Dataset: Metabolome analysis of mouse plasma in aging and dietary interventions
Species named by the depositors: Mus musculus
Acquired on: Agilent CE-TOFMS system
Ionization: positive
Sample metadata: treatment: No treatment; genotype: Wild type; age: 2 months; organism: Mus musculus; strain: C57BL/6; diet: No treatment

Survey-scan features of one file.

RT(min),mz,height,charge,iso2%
20.50,413.323,3.7e3,-,-
20.51,66.160,1.2e4,-,-
20.56,74.135,2.5e3,-,-
20.57,425.212,6.4e3,-,-
20.57,311.254,4.4e3,-,-
20.57,66.794,3.7e3,-,-
20.58,97.202,2.5e3,-,-
20.59,66.333,6.2e3,-,-
20.64,385.298,2.5e3,-,-
20.65,83.149,2.7e3,-,-
20.66,67.285,2.6e3,-,-
20.71,135.002,6.2e3,-,-
20.74,66.479,5.3e3,-,-
20.75,307.086,3.5e3,-,-
20.79,66.371,5.9e3,-,-
20.79,385.291,2.6e3,1,-
20.81,425.219,7.0e3,-,-
20.81,182.039,3.3e3,-,-
20.84,66.028,8.7e3,-,-
20.85,66.160,1.3e4,-,-
20.85,66.662,4.1e3,-,-
20.86,83.149,2.9e3,-,-
20.87,66.333,6.4e3,-,-
20.87,67.257,2.8e3,-,-
20.94,116.986,4.9e3,-,-
20.95,66.804,3.5e3,-,-
20.98,66.709,4.1e3,-,-
21.00,66.446,5.4e3,-,-
21.02,197.229,2.5e3,-,-
21.07,66.945,3.1e3,-,-
21.07,117.010,2.8e3,-,-
21.08,66.230,8.3e3,-,-
21.08,267.228,2.4e3,-,-
21.10,66.024,8.6e3,-,-
21.10,385.291,2.5e3,-,-
21.11,297.239,2.7e3,-,-
21.12,116.986,4.3e3,-,-
21.14,162.990,3.9e3,-,-
21.14,66.988,2.9e3,-,-
21.15,83.149,2.9e3,-,-
21.16,68.021,4.0e3,-,-
21.17,66.559,4.8e3,-,-
21.17,487.358,3.2e3,-,-
21.20,107.069,3.5e3,-,-
21.21,67.285,2.6e3,-,-
21.22,183.211,2.4e3,-,-
21.24,66.531,4.8e3,-,-
21.24,116.997,4.2e3,-,-
21.24,67.171,3.4e3,-,-
21.27,297.238,2.5e3,-,-
21.29,65.695,1.6e4,-,-
21.29,64.977,2.5e3,-,-
21.30,125.039,3.3e3,-,-
21.31,68.019,4.0e3,-,-
21.31,297.245,2.6e3,-,-
21.32,117.010,2.8e3,-,-
21.34,116.986,4.3e3,-,-
21.34,66.657,4.2e3,-,-
21.34,66.964,3.1e3,-,-
21.34,97.212,2.5e3,-,-
21.35,385.291,2.8e3,-,-
21.36,68.076,2.8e3,-,-
21.38,162.990,4.2e3,-,-
21.40,66.366,5.9e3,-,-
21.40,61.041,2.4e3,-,-
21.44,66.498,5.0e3,-,-
21.47,107.072,3.9e3,-,-
21.49,151.096,4.3e3,-,-
21.49,66.785,4.1e3,-,-
21.50,66.568,4.5e3,-,-
21.51,297.239,2.5e3,-,-
21.52,385.291,2.6e3,-,-
21.55,425.213,6.4e3,-,-
21.55,68.022,4.0e3,-,-
21.55,66.761,3.8e3,-,-
21.61,66.474,5.3e3,-,-
21.61,66.662,4.2e3,-,-
21.61,107.073,3.6e3,-,-
21.61,83.149,3.1e3,-,-
21.64,68.017,4.1e3,-,-
21.68,151.090,3.8e3,-,-
21.68,107.069,3.8e3,-,-
21.69,65.789,1.3e4,-,-
21.69,68.022,4.1e3,-,-
21.70,66.973,3.1e3,-,-
21.71,162.995,4.0e3,-,-
21.72,65.514,2.4e4,-,-
21.72,116.997,6.4e3,-,-
21.72,162.991,4.4e3,-,-
21.72,179.026,2.6e3,-,-
21.74,65.874,1.1e4,-,-
21.74,83.149,2.7e3,-,-
21.75,66.181,1.3e4,-,-
21.77,66.770,3.8e3,-,-
21.82,66.160,1.2e4,-,-
21.82,97.202,2.4e3,-,-
21.86,66.728,3.7e3,-,-
21.88,66.662,4.1e3,-,-
21.89,117.010,3.0e3,-,-
21.90,66.681,4.1e3,-,-
